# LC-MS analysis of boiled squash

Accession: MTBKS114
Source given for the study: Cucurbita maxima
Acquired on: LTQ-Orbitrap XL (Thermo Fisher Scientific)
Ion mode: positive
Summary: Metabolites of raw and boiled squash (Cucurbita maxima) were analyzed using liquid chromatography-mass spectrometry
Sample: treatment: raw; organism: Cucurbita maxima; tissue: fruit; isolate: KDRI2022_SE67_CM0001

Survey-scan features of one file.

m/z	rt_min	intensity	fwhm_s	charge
609.224	6.77	7.3e4	9	-
332.155	6.79	5.4e5	9	-
105.055	6.79	4.9e5	7	-
117.055	6.79	4.4e5	10	-
457.203	6.79	4.3e5	6	1
746.329	6.79	3.8e5	15	1
599.239	6.79	2.9e5	6	-
627.234	6.79	2.7e5	10	1
487.213	6.79	2.6e5	6	-
672.256	6.79	2.5e5	19	-
447.171	6.79	2.3e5	9	-
135.065	6.79	1.9e5	7	-
190.119	6.79	1.9e5	7	-
657.245	6.79	1.5e5	9	-
477.181	6.79	1.4e5	9	-
986.380	6.79	1.3e5	6	-
465.181	6.79	1.2e5	7	-
362.097	6.79	8.6e4	15	-
485.198	6.79	7.4e4	10	-
323.074	6.82	5.9e5	9	1
327.128	6.82	4.2e5	7	-
644.253	6.82	2.9e5	7	1
272.113	6.82	2.6e5	7	-
353.084	6.82	2.4e5	7	-
178.071	6.82	2.4e5	7	-
223.081	6.82	2.0e5	7	-
607.265	6.82	1.7e5	16	1
258.118	6.82	1.5e5	7	-
428.037	6.82	1.3e5	12	-
770.153	6.82	1.0e5	7	-
541.141	6.82	8.2e4	15	2
372.186	6.82	7.6e4	11	-
344.155	6.84	3.6e5	9	1
307.102	6.84	2.0e5	11	-
272.134	6.84	1.5e5	8	-
335.064	6.84	1.5e5	7	-
981.474	6.84	1.4e5	16	2
360.140	6.84	1.2e5	17	-
171.076	6.86	4.0e5	8	-
610.219	6.86	4.0e5	8	1
